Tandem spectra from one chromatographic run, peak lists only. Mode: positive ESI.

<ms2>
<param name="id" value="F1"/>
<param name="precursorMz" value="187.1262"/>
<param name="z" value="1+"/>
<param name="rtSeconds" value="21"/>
<mz_values>187.1263 88.0216 83.0858 79.8485 79.3781</mz_values>
<intensity_values>47 100 11 5 4</intensity_values>
</ms2>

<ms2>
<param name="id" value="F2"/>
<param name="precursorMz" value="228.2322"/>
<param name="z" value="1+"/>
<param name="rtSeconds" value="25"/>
<mz_values>228.2324 210.4224 140.8181 133.1445 128.4532 118.6003 100.5409</mz_values>
<intensity_values>100 2 2 2 2 2 2</intensity_values>
</ms2>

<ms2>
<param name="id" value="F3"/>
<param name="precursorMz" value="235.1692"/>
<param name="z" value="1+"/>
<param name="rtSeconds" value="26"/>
<mz_values>235.1694 221.0975 208.2453 179.1070 128.9833</mz_values>
<intensity_values>100 4 3 26 3</intensity_values>
</ms2>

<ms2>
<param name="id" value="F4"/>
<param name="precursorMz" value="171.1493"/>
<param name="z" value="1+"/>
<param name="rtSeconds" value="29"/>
<mz_values>171.1493 90.0743 89.0710 83.0856</mz_values>
<intensity_values>100 3 86 13</intensity_values>
</ms2>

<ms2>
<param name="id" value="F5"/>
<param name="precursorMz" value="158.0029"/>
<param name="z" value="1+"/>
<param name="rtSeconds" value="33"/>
<mz_values>158.0028 153.9557 148.0183 146.9612 135.9562 135.9453 130.9771 130.0077 128.9505 126.0058 125.0024 117.9593 117.9456 112.9667 106.9919 97.0076 96.9719 78.9972</mz_values>
<intensity_values>2 1 2 3 1 2 1 1 4 2 100 2 1 5 50 42 1 13</intensity_values>
</ms2>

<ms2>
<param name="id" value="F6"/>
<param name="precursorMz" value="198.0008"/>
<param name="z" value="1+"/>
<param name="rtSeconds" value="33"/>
<mz_values>198.0008 179.9904 176.9899 176.0134 175.9847 174.9850 158.0030 156.9745 148.0181 125.0025 115.9642 106.9920 102.9703 100.0759 97.0076 84.9598 78.9972</mz_values>
<intensity_values>33 4 1 23 6 100 37 8 1 74 1 36 2 1 10 9 4</intensity_values>
</ms2>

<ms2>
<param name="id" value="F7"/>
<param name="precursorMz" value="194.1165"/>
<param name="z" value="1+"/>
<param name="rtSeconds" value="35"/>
<mz_values>194.1168 171.9590 170.9743 170.9610 153.9485 152.9513 146.0632 142.9779 136.0476 135.0440 130.0166 109.9587 108.9611 107.9601 107.0490 97.0284</mz_values>
<intensity_values>83 19 3 3 23 4 3 2 5 50 4 100 13 5 4 5</intensity_values>
</ms2>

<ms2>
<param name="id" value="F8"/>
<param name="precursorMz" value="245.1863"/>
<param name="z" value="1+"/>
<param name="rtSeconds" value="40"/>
<mz_values>245.1858 229.1628 228.1593 227.1755 209.1647 203.1026 200.1278 200.0495 182.1171 140.0706 132.1019 124.0759 124.0217 117.1387 115.0946 115.0753 114.0914 111.0440 102.0914 100.1121 100.0756 99.0442 98.0601 97.0649 96.0807 86.0965 85.0285 79.0544</mz_values>
<intensity_values>100 13 62 14 9 6 4 3 3 2 20 3 2 3 5 4 72 3 4 33 4 3 3 3 7 10 8 3</intensity_values>
</ms2>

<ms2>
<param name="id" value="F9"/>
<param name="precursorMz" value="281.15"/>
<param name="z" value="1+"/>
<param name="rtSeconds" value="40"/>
<mz_values>281.1501 264.1607 264.1230 264.0867 263.1389 263.1040 249.1230 246.1319 246.1122 245.1285 237.1228 236.1279 236.0904 235.1093 224.0921 222.1479 220.0969 218.1176 218.0812 204.1020 194.1176 192.1015 178.0861 165.1024 151.0754 149.0965 147.0917 136.0618</mz_values>
<intensity_values>100 3 11 6 21 6 3 3 3 16 3 7 2 2 2 3 2 3 3 2 3 2 3 3 2 2 5 2</intensity_values>
</ms2>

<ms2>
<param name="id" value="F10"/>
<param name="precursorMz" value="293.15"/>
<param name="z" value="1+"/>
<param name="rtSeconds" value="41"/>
<mz_values>293.1505 277.1181 276.1964 276.1600 276.1232 276.0871 275.1389 275.1028 262.1295 261.1235 258.1122 249.1589 249.1236 248.1666 248.1272 248.0887 247.1444 247.1097 234.1495 233.1282 233.0932 231.1148 230.1183 230.0817 216.1040 120.0806 99.0439 85.0285</mz_values>
<intensity_values>100 3 2 4 19 5 21 6 2 5 5 3 3 2 4 2 5 3 2 2 3 2 4 3 2 2 3 3</intensity_values>
</ms2>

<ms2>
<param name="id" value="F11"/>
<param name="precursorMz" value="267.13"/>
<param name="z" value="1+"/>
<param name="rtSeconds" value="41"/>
<mz_values>250.1811 250.1448 250.1076 250.0712 249.1601 249.1240 249.0898 236.0908 235.1077 232.0964 231.1485 231.1135 223.1080 222.1473 222.1110 222.0753 221.1301 208.1329 208.0960 204.1015 204.0656 190.0859 178.0863 176.1070 176.0704 166.0864 162.0913 150.0912</mz_values>
<intensity_values>26 32 78 31 41 100 20 16 26 14 34 31 14 24 24 18 16 25 15 22 14 16 14 16 13 12 20 13</intensity_values>
</ms2>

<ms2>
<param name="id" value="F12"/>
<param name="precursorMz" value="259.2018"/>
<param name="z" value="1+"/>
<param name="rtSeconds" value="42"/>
<mz_values>259.2016 243.1783 242.1750 227.1756 214.1436 213.9697 210.1488 209.1650 196.1331 195.9585 195.8886 190.9536 172.9429 168.0654 147.1207 146.1176 129.0910 128.0703 117.1386 115.0947 115.0754 114.0914 112.0759 111.0441 100.1121 97.0649 96.0809 79.0544</mz_values>
<intensity_values>100 12 56 8 5 2 2 9 3 3 3 3 4 2 3 30 12 2 3 6 2 62 4 5 31 3 6 3</intensity_values>
</ms2>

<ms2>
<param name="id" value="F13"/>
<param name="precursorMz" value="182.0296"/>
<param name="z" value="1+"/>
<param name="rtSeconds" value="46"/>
<mz_values>175.0078 169.8950 160.0138 159.9694 159.0134 156.9978 154.9819 154.9075 148.9776 144.9976 141.9587 141.9212 137.0600 133.0498 131.9743 131.9541 130.9821 128.0194 124.0757 116.9663 113.9638 112.9665 105.9631 98.9558 97.9689 97.0078 90.9478 80.9450</mz_values>
<intensity_values>2 1 11 18 100 8 1 6 2 14 16 2 1 2 33 2 17 1 1 15 85 3 2 1 2 1 5 3</intensity_values>
</ms2>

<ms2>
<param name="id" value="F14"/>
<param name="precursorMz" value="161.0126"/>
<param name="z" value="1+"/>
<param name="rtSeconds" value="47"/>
<mz_values>161.0120 151.0281 148.0185 139.0346 139.0183 138.0342 137.9898 134.0395 133.0172 132.9670 130.0863 130.0080 122.0194 121.0076 120.9808 120.8784 120.0238 117.9798 116.9720 115.9642 114.9564 111.0234 102.9704 99.0033 97.0077 93.0129 84.9599 78.9972</mz_values>
<intensity_values>5 11 39 15 18 10 9 8 11 5 6 27 24 8 8 38 20 18 17 6 7 66 22 7 36 5 100 8</intensity_values>
</ms2>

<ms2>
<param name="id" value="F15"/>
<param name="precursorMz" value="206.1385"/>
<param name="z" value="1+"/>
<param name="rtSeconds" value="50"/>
<mz_values>206.1386 189.1317 188.1283 188.0926 175.0187 170.1178 170.0816 156.0655 146.9617 146.0816 128.9509 128.0707 126.0550 125.0028 114.0552 111.0442 103.0756 102.0551 99.0441 97.0285 95.0491 87.0441 86.0601 85.0648 85.0286 84.0446 83.0493 76.0760</mz_values>
<intensity_values>90 6 43 7 7 20 22 12 8 7 12 30 23 8 14 18 8 28 8 18 6 6 8 6 10 14 7 100</intensity_values>
</ms2>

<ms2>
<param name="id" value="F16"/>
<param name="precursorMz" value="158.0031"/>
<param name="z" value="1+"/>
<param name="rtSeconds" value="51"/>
<mz_values>158.0031 148.0186 146.9614 144.9975 130.9819 130.0079 128.9508 126.0061 125.0026 116.9662 113.9638 111.9684 106.9921 102.9704 97.0077 85.0285 84.9599 78.9973</mz_values>
<intensity_values>2 2 2 2 3 1 3 2 100 2 1 1 45 2 41 1 7 10</intensity_values>
</ms2>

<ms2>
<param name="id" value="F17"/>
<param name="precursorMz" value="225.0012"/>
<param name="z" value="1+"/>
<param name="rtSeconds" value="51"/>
<mz_values>225.0005 214.9722 212.0171 208.0965 208.0609 207.9855 206.9887 203.0164 202.9797 196.9623 189.0005 185.9697 184.9695 177.0763 174.9851 166.8663 165.0338 159.0653 158.9901 147.0228 146.9617 133.0495 128.9506 127.0392 99.0440 97.0285 87.0442 85.0286</mz_values>
<intensity_values>4 2 1 2 1 1 2 8 1 1 5 7 100 1 24 3 4 3 1 1 1 2 4 2 1 3 4 4</intensity_values>
</ms2>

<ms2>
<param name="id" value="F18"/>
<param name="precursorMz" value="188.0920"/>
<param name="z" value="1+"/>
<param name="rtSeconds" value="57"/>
<mz_values>188.0919 171.0232 170.1183 170.0813 156.0656 147.0232 146.0812 129.0742 129.0547 128.0706 126.0550 124.0760 114.0550 112.0476 111.0442 110.0602 102.0549 99.0440 98.0601 97.0285 96.0447 95.0491 87.0441 86.0602 85.0286 84.0446 83.0494 82.0656</mz_values>
<intensity_values>36 24 10 26 12 6 29 9 16 80 39 6 18 6 54 15 10 6 6 8 8 7 8 33 43 100 29 8</intensity_values>
</ms2>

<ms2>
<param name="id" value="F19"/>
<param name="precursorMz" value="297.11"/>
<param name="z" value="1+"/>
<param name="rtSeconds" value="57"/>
<mz_values>297.1076 281.1114 280.1213 280.0782 279.1342 279.0972 262.1086 262.0705 253.1188 252.1245 252.0867 251.1032 238.1443 236.0912 235.1080 234.0764 208.0967 206.0816 192.1011 164.0713 162.0914 154.0863 148.0758 139.0389 127.0392 124.0757 110.0600 95.0491</mz_values>
<intensity_values>100 15 25 35 29 40 17 14 20 15 20 22 15 12 22 17 14 12 11 18 12 13 14 18 13 14 16 13</intensity_values>
</ms2>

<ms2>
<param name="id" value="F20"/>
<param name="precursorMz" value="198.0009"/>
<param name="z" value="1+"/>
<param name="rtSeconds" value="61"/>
<mz_values>198.0010 181.0986 180.0648 179.9900 176.0134 175.9845 174.9851 166.0862 158.0031 157.0975 156.9748 154.0860 153.1024 153.0553 152.0708 148.0187 140.0706 126.9556 125.0026 112.0758 111.0444 110.0600 106.9920 100.0757 98.0602 97.0077 93.0700 78.9971</mz_values>
<intensity_values>32 3 3 3 25 7 100 2 42 5 8 2 2 2 5 2 2 2 77 2 2 2 39 5 2 11 2 4</intensity_values>
</ms2>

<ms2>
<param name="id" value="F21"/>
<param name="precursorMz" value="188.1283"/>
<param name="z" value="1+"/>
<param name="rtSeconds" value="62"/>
<mz_values>188.1282 170.1176 170.0813 156.0659 152.0706 146.0812 142.0865 129.0742 129.0547 128.0706 126.0550 124.0757 114.0551 111.0442 110.0602 102.0550 100.0756 97.0284 96.0445 95.0491 87.0441 86.0966 86.0602 85.0286 84.0446 83.0494 82.0654 76.0759</mz_values>
<intensity_values>100 6 6 3 1 7 1 2 4 21 7 2 4 12 4 11 2 1 2 5 2 2 6 11 27 8 2 1</intensity_values>
</ms2>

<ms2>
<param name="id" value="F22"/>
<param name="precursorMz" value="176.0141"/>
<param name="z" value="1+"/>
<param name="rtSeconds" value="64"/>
<mz_values>176.0135 173.0059 171.0264 158.9616 158.0030 153.9978 153.9560 153.0160 149.0234 148.0185 146.9613 144.1021 135.9454 130.9817 130.0083 128.9508 126.0057 125.9609 125.0026 114.9715 107.9504 106.9920 97.0077 90.9476 88.9686 87.0442 85.0286 78.9973</mz_values>
<intensity_values>16 2 6 3 24 1 7 2 3 4 16 3 10 1 2 22 2 3 100 3 3 42 25 2 4 1 2 6</intensity_values>
</ms2>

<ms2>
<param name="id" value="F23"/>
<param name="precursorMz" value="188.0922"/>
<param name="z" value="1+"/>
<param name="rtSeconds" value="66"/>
<mz_values>188.0927 171.0837 170.1175 170.0814 156.0661 152.0708 146.0813 129.0741 129.0547 128.0706 126.0549 114.0550 111.0441 110.0601 102.0550 100.0757 99.0440 98.0602 97.0285 96.0446 95.0492 87.0442 86.0964 86.0602 85.0286 84.0446 83.0493 82.0652</mz_values>
<intensity_values>25 5 10 30 15 7 36 9 10 100 25 18 42 16 6 9 5 5 9 11 5 7 7 20 14 59 24 5</intensity_values>
</ms2>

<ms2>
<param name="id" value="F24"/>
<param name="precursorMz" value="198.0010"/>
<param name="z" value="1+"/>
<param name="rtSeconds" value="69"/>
<mz_values>198.0010 181.0980 180.0656 179.9903 176.0133 175.9845 174.9850 166.0863 158.0030 157.0970 156.9747 154.0862 153.1018 153.0547 152.0706 140.0705 139.0755 139.0388 126.9556 125.0025 112.0758 109.0648 106.9919 100.0758 98.0600 97.0076 86.0602 78.9973</mz_values>
<intensity_values>31 4 2 3 22 6 100 3 37 8 6 2 4 2 2 3 2 2 2 68 2 2 33 7 2 10 2 4</intensity_values>
</ms2>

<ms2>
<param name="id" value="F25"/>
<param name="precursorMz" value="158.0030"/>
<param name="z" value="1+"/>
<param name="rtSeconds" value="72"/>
<mz_values>158.0029 153.9559 148.0185 146.9613 135.9453 130.0079 128.9507 126.0059 125.9609 125.0025 114.9714 107.9504 106.9919 97.0076 90.9477 88.9685 78.9972</mz_values>
<intensity_values>2 6 2 10 8 1 16 2 4 100 1 3 45 41 4 3 10</intensity_values>
</ms2>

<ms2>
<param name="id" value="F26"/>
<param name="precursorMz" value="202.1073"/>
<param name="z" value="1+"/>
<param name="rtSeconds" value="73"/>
<mz_values>202.1079 184.9693 184.0973 170.0813 160.0974 157.0981 152.0707 148.0187 143.0699 142.0862 129.1025 128.0707 126.0549 125.0599 124.0757 111.0439 110.0601 99.0440 98.0602 97.0648 96.0445 87.0443 86.0601 85.0286 84.9599 84.0446 83.0493 75.0442</mz_values>
<intensity_values>76 28 19 31 25 17 24 17 19 44 23 79 46 37 21 39 33 69 22 21 16 26 23 21 17 100 37 58</intensity_values>
</ms2>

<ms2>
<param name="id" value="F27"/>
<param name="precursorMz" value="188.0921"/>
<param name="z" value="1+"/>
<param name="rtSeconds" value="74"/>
<mz_values>188.0930 170.1174 170.0810 165.9820 156.0655 146.0812 142.0866 140.0708 129.0738 129.0549 128.0706 126.0549 125.0597 124.0758 114.0551 111.0442 110.0600 100.0757 99.0442 98.0599 97.0285 96.0444 87.0441 86.0601 85.0286 84.0446 83.0493 82.0654</mz_values>
<intensity_values>24 9 24 3 22 42 6 5 8 12 100 18 5 4 24 34 11 6 5 7 10 10 7 22 8 35 18 7</intensity_values>
</ms2>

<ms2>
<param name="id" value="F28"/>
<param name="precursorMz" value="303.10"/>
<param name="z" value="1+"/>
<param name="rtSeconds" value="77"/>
<mz_values>303.1036 292.0494 292.0147 286.0905 285.1201 285.0807 269.0642 260.1364 251.0918 241.0706 240.0867 211.0972 208.8832 205.0850 195.0657 151.0754 150.0911 135.0805 135.0436 128.0704 123.0804 114.0915 111.0443 110.0596 98.0601 96.0441 86.0965 82.0655</mz_values>
<intensity_values>100 3 3 3 3 3 3 3 3 3 3 3 4 5 4 4 3 3 3 4 4 3 3 3 3 3 3 3</intensity_values>
</ms2>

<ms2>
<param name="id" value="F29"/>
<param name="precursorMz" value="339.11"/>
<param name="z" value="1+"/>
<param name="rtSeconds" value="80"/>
<mz_values>323.1217 322.1317 322.0932 321.1443 321.1068 305.1086 304.0806 303.0946 295.1283 294.0978 293.1108 276.0866 275.1006 260.0913 232.0974 229.0854 218.0816 206.0810 201.0916 191.0707 187.0759 185.0963 175.0754 161.0597 150.0544 140.0708 124.0756 110.0599</mz_values>
<intensity_values>47 39 100 39 99 28 44 29 27 61 43 32 14 16 42 27 16 17 14 14 14 15 15 14 15 15 14 17</intensity_values>
</ms2>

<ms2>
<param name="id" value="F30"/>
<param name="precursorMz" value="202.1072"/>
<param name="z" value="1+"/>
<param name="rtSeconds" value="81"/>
<mz_values>202.1072 184.9689 184.0964 170.0810 166.0866 152.0706 148.0186 143.0704 143.0341 142.0865 140.0705 128.0708 126.0549 125.0597 124.0758 114.0552 111.0441 110.0600 100.0757 99.0441 98.0602 97.0649 87.0443 85.0287 84.9599 84.0445 83.0492 75.0444</mz_values>
<intensity_values>67 19 16 25 13 14 7 14 8 45 14 58 58 50 25 14 51 30 17 49 22 20 15 18 17 100 29 40</intensity_values>
</ms2>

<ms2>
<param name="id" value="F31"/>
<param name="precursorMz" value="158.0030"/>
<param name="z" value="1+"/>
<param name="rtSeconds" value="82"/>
<mz_values>158.0031 153.9560 148.0185 146.9613 135.9454 130.0079 128.9507 126.0060 125.9610 125.0025 114.9715 107.9504 106.9920 97.0077 90.9478 88.9685 78.9973</mz_values>
<intensity_values>2 7 2 13 9 1 17 2 5 100 2 3 42 40 4 3 10</intensity_values>
</ms2>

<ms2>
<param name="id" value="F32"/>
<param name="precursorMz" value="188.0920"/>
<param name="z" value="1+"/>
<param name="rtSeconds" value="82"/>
<mz_values>188.0941 170.1174 170.0815 165.9819 156.0657 152.0706 146.0813 138.0547 137.9863 129.0740 129.0546 128.0706 126.0548 114.0551 111.0441 110.0602 100.0757 99.0439 98.0600 97.0285 96.0445 87.0441 86.0602 85.0285 84.9599 84.0446 83.0494 82.0653</mz_values>
<intensity_values>20 9 26 8 22 6 45 3 3 7 13 100 20 26 38 13 7 3 3 12 16 6 19 7 3 31 13 9</intensity_values>
</ms2>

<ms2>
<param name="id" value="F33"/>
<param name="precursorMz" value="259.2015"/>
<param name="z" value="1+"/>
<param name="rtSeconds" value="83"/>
<mz_values>259.2013 243.1782 243.0869 242.1746 242.1029 236.9496 235.9510 219.0541 200.1280 189.1598 186.0757 168.0657 146.1176 140.0706 130.0862 129.0907 127.0386 126.0554 125.0592 116.0708 114.0914 113.0787 112.0757 111.0441 100.1120 84.0810 83.0492 79.0543</mz_values>
<intensity_values>100 3 2 16 2 6 5 5 5 2 2 5 10 3 7 5 2 2 2 3 19 2 84 2 6 2 3 2</intensity_values>
</ms2>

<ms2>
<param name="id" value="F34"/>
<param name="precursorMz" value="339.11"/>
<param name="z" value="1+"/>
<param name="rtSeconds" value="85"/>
<mz_values>323.1249 322.1334 322.0933 321.1440 321.1059 304.1201 304.0825 303.0955 295.1283 294.0988 293.1109 279.0966 277.1159 276.0861 275.0984 260.0924 250.1083 248.0924 232.0966 220.0968 204.1028 190.0860 189.0911 177.0901 162.0922 159.0802 147.0802 111.0439</mz_values>
<intensity_values>55 54 100 34 85 27 24 28 31 56 41 14 28 32 37 24 13 28 26 13 27 14 27 14 13 13 14 14</intensity_values>
</ms2>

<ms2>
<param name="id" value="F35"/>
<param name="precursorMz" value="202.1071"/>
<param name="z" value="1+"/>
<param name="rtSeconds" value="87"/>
<mz_values>202.1079 184.9693 184.0965 170.0813 152.0702 143.0696 142.0865 140.0708 128.0706 126.0549 125.0596 124.0755 111.0441 110.0601 101.0597 100.0755 99.0439 98.0600 97.0647 97.0076 87.0440 86.0600 85.0286 84.9597 84.0446 83.0492 82.0656 75.0443</mz_values>
<intensity_values>89 21 16 25 16 16 44 15 60 46 34 23 39 32 17 15 54 23 28 9 19 20 18 20 100 44 15 67</intensity_values>
</ms2>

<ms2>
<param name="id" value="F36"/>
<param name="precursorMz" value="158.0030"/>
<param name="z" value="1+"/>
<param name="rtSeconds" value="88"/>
<mz_values>158.0029 153.9559 148.0185 146.9613 135.9453 130.0079 128.9507 126.0060 125.9609 125.0025 114.9715 107.9504 106.9920 97.0076 90.9477 88.9685 78.9972</mz_values>
<intensity_values>2 7 2 13 9 1 19 2 4 100 2 3 45 41 4 3 10</intensity_values>
</ms2>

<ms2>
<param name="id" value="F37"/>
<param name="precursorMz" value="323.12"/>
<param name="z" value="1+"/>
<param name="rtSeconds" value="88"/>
<mz_values>323.1234 307.1269 306.1353 306.0991 305.1470 305.1121 305.0769 287.1015 279.1344 278.1043 277.1180 263.1012 261.1233 259.1011 234.1125 232.0963 218.0822 216.1024 213.0905 206.0807 190.0855 189.0901 188.1065 168.0656 138.0540 124.0756 112.0508 110.0602</mz_values>
<intensity_values>100 17 8 33 7 35 5 13 14 12 15 10 12 4 9 4 4 6 4 5 5 5 5 4 6 4 12 10</intensity_values>
</ms2>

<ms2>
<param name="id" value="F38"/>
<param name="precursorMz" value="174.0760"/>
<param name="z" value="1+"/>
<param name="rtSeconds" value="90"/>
<mz_values>174.0770 156.0655 151.9610 151.0179 144.9661 143.0535 142.0499 139.0754 133.0690 132.0655 129.0737 128.0705 127.0389 126.9557 117.0552 115.0390 114.0916 114.0550 100.0393 97.0288 96.0444 88.0760 87.0442 86.0601 85.0286 83.0493 83.0130 82.0290</mz_values>
<intensity_values>10 20 2 2 4 4 33 2 8 100 5 49 2 6 2 4 8 15 34 2 13 6 4 10 4 2 4 4</intensity_values>
</ms2>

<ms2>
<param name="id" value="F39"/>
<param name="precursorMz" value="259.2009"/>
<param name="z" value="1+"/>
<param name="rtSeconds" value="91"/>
<mz_values>259.2014 243.1782 242.1749 241.1922 236.9486 235.9515 227.1750 219.0543 200.1284 191.0587 189.1595 179.0695 172.1332 171.1490 168.0654 167.0701 146.1176 138.0550 130.0862 129.0909 126.0546 114.0916 113.0789 112.0757 111.0440 100.1121 95.0492 84.0809</mz_values>
<intensity_values>100 3 14 2 6 3 1 3 3 3 3 1 4 1 5 2 5 2 7 2 4 13 5 81 2 5 2 4</intensity_values>
</ms2>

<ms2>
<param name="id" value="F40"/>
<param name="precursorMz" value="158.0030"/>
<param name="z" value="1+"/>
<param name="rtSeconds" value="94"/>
<mz_values>158.0028 153.9559 148.0186 146.9613 135.9454 130.0078 128.9507 126.0060 125.9610 125.0025 114.9715 108.9584 107.9504 106.9920 99.0441 97.0077 90.9477 88.9685 78.9972</mz_values>
<intensity_values>2 7 2 14 11 1 21 2 5 100 2 1 4 46 1 42 5 4 10</intensity_values>
</ms2>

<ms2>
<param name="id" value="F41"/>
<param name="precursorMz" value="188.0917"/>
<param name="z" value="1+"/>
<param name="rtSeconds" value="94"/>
<mz_values>188.0933 170.1178 170.0808 165.9817 157.0688 156.0657 147.0846 146.0812 142.0861 129.0739 129.0547 128.0706 126.0548 125.0598 114.0551 111.0440 110.0601 100.0754 99.0439 98.0598 97.0285 96.0445 87.0439 86.0602 85.0285 84.0446 83.0493 82.0290</mz_values>
<intensity_values>17 8 10 5 3 32 7 73 6 8 15 100 16 6 45 17 5 3 5 6 5 14 5 25 5 21 11 3</intensity_values>
</ms2>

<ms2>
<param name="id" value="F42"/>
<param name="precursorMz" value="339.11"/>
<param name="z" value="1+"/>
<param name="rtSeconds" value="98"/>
<mz_values>323.1225 322.1326 322.0936 321.1425 321.1066 304.0832 303.0933 295.1287 294.0981 293.1130 279.0967 277.1163 276.0865 275.0985 250.1068 248.0919 234.1131 233.0804 232.0974 204.1022 190.0864 189.0910 182.0815 168.0653 161.0965 159.0809 136.0755 110.0601</mz_values>
<intensity_values>56 28 95 23 100 32 29 30 37 47 26 27 41 31 11 34 12 11 14 11 12 14 13 13 14 13 15 12</intensity_values>
</ms2>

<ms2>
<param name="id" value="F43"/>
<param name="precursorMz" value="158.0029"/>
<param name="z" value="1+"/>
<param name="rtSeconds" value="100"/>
<mz_values>158.0030 153.9559 148.0186 146.9613 135.9453 130.0079 128.9507 126.0059 125.9609 125.0025 114.9714 108.9582 107.9504 106.9919 105.9346 97.0076 90.9477 89.9398 88.9685 78.9972</mz_values>
<intensity_values>2 9 2 15 10 1 22 2 6 100 2 1 4 46 1 42 5 1 4 10</intensity_values>
</ms2>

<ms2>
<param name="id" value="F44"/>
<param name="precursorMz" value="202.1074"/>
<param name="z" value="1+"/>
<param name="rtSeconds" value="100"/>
<mz_values>202.1077 186.1125 184.9692 184.0966 170.0813 152.0707 143.0703 142.0863 140.0705 128.0707 126.0549 125.0597 124.0757 114.0550 111.0442 110.0604 100.0756 99.0440 98.0601 97.0650 96.0444 87.0442 86.0602 85.0285 84.0446 83.0493 82.0652 75.0443</mz_values>
<intensity_values>100 24 21 22 24 17 16 50 16 66 35 35 23 16 31 29 20 45 28 29 9 19 21 24 100 30 10 77</intensity_values>
</ms2>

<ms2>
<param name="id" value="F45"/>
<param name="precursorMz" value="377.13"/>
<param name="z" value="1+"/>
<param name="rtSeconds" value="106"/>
<mz_values>360.1118 360.0729 359.1181 343.1004 333.1074 325.0904 315.1022 307.0799 301.1388 299.0992 297.0939 261.0765 245.0977 243.1037 233.0803 201.0731 179.0703 177.0543 175.0758 173.0965 169.8960 163.0749 157.0499 127.0388 123.0803 113.0590 110.0600 99.0442</mz_values>
<intensity_values>100 13 49 25 14 28 13 46 22 12 19 19 14 13 20 13 13 13 19 16 11 14 11 12 11 12 16 11</intensity_values>
</ms2>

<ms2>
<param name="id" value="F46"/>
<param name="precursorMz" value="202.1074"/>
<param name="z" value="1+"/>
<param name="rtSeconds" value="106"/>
<mz_values>202.1078 184.9692 184.0966 170.0813 167.0709 152.0705 143.0703 142.0863 140.0707 132.1021 128.0706 126.0551 125.0598 124.0758 111.0441 110.0599 100.0757 99.0442 98.0601 97.0646 87.0442 86.0966 86.0601 85.0284 84.0446 83.0493 82.0653 75.0443</mz_values>
<intensity_values>100 19 20 21 8 8 13 41 25 14 68 50 32 20 38 23 9 38 32 13 9 8 20 28 93 35 8 57</intensity_values>
</ms2>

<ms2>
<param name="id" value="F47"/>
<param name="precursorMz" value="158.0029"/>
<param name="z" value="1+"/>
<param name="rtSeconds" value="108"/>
<mz_values>158.0029 153.9559 148.0186 146.9613 135.9454 130.0080 128.9507 126.0059 125.9609 125.0025 114.9715 108.9584 107.9505 106.9920 97.0077 90.9477 89.9399 88.9686 78.9973</mz_values>
<intensity_values>2 9 2 16 11 1 22 2 5 100 2 1 4 44 42 5 1 4 10</intensity_values>
</ms2>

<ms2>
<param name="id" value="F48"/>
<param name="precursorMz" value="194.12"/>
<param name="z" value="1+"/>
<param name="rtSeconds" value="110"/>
<mz_values>194.1176 178.1228 177.1025 176.1070 176.0705 170.9735 167.0825 166.0863 151.0968 150.0911 149.0954 149.0597 148.1122 148.0754 138.0552 136.0760 136.0476 135.0804 135.0441 133.0860 131.0701 124.0758 121.0644 107.0856 107.0703 107.0491 93.0698 89.0598</mz_values>
<intensity_values>100 2 2 2 2 1 1 2 1 1 1 2 2 1 1 1 6 1 50 5 1 1 1 1 2 5 1 23</intensity_values>
</ms2>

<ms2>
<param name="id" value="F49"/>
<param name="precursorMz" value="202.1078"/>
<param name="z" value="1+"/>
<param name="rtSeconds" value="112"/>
<mz_values>202.1071 184.0970 170.0810 166.0866 152.0708 143.0706 142.0863 140.0703 132.1019 128.0707 126.0551 125.0597 124.0759 113.0596 111.0441 110.0602 100.0757 99.0443 98.0602 97.0648 95.0491 87.0443 86.0966 86.0602 84.0446 83.0494 82.0652 75.0444</mz_values>
<intensity_values>91 20 28 7 19 17 46 26 62 100 45 36 28 14 50 42 8 41 22 19 14 22 46 31 62 30 13 8</intensity_values>
</ms2>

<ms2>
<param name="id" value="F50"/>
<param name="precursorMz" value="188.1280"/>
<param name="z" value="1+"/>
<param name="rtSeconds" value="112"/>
<mz_values>188.1278 171.0208 170.1177 170.0813 156.0658 153.0551 146.0807 143.1182 143.0858 142.0864 132.1024 129.0545 128.1067 128.0707 125.0598 114.0551 111.0441 110.0601 102.0552 101.0599 100.0758 97.0284 95.0491 86.0967 86.0603 85.0285 84.0444 83.0492</mz_values>
<intensity_values>100 10 44 30 18 15 9 23 9 21 35 20 16 59 19 17 42 9 14 9 14 17 20 49 71 19 27 30</intensity_values>
</ms2>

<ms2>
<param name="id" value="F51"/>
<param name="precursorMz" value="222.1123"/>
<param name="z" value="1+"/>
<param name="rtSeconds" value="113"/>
<mz_values>222.1124 205.1342 205.0979 204.1382 204.1029 199.9960 194.9919 194.1182 178.1227 178.0861 177.1024 177.0903 177.0546 176.9805 176.1068 176.0913 165.0339 163.0752 163.0391 162.0910 149.0233 147.0229 135.0447 121.1013 120.0809 119.0493 117.0547 91.0543</mz_values>
<intensity_values>100 5 17 4 14 16 2 3 21 9 5 7 6 15 6 2 3 2 20 3 11 2 9 2 13 23 5 9</intensity_values>
</ms2>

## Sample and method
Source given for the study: environmental samples
MS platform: Q Exactive
Preparation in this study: Seawater extracted on PPL solid-phase cartridges, eluted with methanol; LC-MS/MS in positive mode on a Q Exactive.
Sample: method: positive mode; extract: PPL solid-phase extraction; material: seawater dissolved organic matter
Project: Marine DOM Hawaii K-Bay Survey
Keywords: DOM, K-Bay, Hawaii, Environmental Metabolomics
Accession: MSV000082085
